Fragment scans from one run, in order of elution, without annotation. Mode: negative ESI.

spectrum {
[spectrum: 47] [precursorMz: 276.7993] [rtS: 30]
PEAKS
[276.7996, 500],[126.9050, 1000]
}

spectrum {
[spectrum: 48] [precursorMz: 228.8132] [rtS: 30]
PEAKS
[228.8137, 156],[126.9051, 1000]
}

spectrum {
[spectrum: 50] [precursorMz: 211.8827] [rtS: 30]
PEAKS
[126.9048, 1000]
}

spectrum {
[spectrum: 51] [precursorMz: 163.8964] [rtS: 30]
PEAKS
[118.9112, 1000]
}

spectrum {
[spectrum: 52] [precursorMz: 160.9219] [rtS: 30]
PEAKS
[118.9400, 420],[118.9110, 1000]
}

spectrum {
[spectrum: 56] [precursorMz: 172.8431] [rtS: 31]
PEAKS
[172.8451, 406],[128.8925, 1000]
}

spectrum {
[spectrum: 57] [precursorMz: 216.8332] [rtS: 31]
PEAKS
[174.8409, 92],[172.8431, 1000]
}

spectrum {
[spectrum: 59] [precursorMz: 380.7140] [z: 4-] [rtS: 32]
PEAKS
[380.7142, 474],[378.9645, 73],[285.0219, 63],[263.9251, 52],[262.9374, 264],[260.9407, 187],[257.0309, 66],[244.8398, 81],[136.0087, 50],[126.9051, 1000]
}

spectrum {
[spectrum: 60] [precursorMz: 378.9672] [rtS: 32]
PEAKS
[262.9373, 188],[260.9428, 710],[214.0121, 100],[170.9925, 128],[126.9054, 1000]
}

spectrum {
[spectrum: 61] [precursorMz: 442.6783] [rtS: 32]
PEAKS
[362.7469, 493],[282.8264, 851],[280.8269, 1000],[278.8300, 396],[252.8293, 305],[202.9191, 260],[182.8248, 318],[180.8262, 396],[138.8732, 260],[126.9054, 428]
}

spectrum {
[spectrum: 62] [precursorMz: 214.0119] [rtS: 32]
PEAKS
[170.8453, 1000],[156.0065, 30],[154.9976, 27]
}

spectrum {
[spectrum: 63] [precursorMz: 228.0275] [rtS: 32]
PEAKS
[188.9406, 494],[155.9189, 540],[126.9056, 1000],[122.9671, 724],[120.9937, 425]
}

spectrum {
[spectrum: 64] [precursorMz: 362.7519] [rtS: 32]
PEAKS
[305.1953, 527],[126.9037, 1000]
}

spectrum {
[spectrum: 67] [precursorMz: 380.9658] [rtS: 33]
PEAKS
[262.9374, 83],[138.8729, 75],[136.0081, 88],[126.9052, 1000]
}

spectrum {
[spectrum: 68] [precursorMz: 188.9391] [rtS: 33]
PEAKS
[126.9051, 1000]
}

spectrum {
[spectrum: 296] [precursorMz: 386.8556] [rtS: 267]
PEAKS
[199.0261, 1000]
}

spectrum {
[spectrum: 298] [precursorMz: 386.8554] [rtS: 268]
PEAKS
[199.0263, 1000]
}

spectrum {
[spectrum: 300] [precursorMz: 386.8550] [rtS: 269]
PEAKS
[362.8489, 889],[227.0228, 911],[199.0216, 1000]
}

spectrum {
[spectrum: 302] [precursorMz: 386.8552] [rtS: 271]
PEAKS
[324.8201, 746],[227.0199, 1000],[199.0218, 644]
}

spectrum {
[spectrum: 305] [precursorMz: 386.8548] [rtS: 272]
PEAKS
[199.0274, 1000]
}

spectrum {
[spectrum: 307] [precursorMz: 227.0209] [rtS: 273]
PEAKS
[188.9401, 1000]
}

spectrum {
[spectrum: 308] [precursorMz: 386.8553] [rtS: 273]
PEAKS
[323.8797, 745],[199.0261, 960],[142.6477, 1000]
}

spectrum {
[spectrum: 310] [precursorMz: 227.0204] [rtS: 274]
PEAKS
[188.9371, 1000]
}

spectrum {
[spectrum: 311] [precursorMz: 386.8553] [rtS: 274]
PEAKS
[199.0257, 1000]
}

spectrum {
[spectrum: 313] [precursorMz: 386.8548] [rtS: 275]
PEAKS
[199.0247, 1000]
}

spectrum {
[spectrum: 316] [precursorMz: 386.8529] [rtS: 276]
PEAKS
[199.0243, 1000]
}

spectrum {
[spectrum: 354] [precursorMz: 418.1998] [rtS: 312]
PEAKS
[418.2029, 1000],[312.9062, 538],[294.8993, 505],[188.9418, 505],[163.0909, 430]
}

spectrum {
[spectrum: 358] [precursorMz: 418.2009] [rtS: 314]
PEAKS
[418.2025, 1000],[294.9028, 372],[163.0868, 699]
}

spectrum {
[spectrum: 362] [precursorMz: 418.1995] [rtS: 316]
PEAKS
[418.2032, 642],[310.1228, 349],[270.9261, 377],[190.1012, 877],[163.0880, 1000]
}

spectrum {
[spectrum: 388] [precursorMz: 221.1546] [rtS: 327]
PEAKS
[221.1556, 1000],[205.1508, 332]
}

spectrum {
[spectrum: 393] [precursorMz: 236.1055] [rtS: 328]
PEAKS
[177.0908, 1000]
}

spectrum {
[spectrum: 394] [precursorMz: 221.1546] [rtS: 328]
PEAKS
[221.1562, 1000],[205.1226, 410]
}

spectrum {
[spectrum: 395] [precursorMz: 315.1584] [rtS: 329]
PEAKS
[172.9243, 1000]
}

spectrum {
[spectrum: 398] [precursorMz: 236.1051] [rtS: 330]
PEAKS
[236.1050, 1000],[192.1143, 906]
}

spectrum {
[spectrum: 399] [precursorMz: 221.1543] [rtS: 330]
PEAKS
[221.1562, 1000],[220.1488, 245]
}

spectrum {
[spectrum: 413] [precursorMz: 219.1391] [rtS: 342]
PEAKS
[219.1406, 1000]
}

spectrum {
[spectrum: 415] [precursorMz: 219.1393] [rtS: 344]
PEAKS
[219.1413, 1000]
}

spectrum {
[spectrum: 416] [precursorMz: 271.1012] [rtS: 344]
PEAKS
[188.9372, 1000]
}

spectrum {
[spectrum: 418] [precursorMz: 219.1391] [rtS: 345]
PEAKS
[219.1395, 1000]
}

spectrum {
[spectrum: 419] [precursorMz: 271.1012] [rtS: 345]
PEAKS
[271.1016, 782],[188.9400, 1000]
}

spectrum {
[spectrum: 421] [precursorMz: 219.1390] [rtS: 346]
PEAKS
[219.1391, 1000]
}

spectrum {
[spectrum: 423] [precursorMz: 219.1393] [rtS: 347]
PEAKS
[219.1384, 1000]
}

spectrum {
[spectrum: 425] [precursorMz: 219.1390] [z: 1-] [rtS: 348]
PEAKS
[219.1403, 1000]
}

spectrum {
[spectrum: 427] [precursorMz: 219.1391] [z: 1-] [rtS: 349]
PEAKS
[219.1392, 1000]
}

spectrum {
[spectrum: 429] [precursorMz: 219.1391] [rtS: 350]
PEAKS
[219.1387, 1000]
}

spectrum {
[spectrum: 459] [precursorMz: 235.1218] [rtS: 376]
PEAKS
[235.1195, 385],[220.0965, 343],[207.1372, 193],[189.0880, 207],[177.0930, 1000]
}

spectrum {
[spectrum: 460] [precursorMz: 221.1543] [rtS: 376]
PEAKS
[221.1552, 1000],[205.1255, 205]
}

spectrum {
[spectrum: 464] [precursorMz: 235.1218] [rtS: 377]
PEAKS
[235.1228, 742],[207.1422, 249],[177.0932, 1000]
}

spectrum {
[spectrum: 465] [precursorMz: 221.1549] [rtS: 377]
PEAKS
[221.1551, 1000],[126.6099, 231]
}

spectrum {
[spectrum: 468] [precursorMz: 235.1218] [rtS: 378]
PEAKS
[235.1207, 915],[178.0964, 367],[177.0920, 1000]
}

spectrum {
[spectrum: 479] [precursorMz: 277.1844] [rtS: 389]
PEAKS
[277.1851, 1000]
}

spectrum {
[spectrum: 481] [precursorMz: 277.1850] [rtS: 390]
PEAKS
[277.1875, 1000]
}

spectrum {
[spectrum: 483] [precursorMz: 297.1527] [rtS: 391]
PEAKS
[297.1539, 1000],[279.1955, 207]
}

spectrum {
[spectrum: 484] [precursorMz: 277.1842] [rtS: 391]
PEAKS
[277.1852, 1000]
}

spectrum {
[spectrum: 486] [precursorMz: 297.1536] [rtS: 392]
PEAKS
[297.1543, 1000],[183.0128, 278]
}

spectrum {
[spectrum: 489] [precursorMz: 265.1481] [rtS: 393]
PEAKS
[265.1466, 1000]
}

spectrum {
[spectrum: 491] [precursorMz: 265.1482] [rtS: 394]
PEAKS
[265.1480, 1000]
}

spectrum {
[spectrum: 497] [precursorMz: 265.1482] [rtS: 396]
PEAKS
[265.1481, 1000]
}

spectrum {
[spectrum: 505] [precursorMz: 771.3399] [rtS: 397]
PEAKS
[385.1658, 100],[266.1131, 101],[265.1093, 1000],[145.0504, 247],[115.0398, 161]
}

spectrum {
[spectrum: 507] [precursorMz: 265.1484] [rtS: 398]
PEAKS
[265.1488, 1000]
}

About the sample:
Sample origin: Asparagopsis taxiformis
MS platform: Bruker timsTOF
This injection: material: gametophyte thalli; time: Winter; sampling year: 2021; chromatography: Reversed phase; Phenomenex Kinetex C18 (50 x 2.1mm,1.7um); fractiontype: B'; sample source: sample
Data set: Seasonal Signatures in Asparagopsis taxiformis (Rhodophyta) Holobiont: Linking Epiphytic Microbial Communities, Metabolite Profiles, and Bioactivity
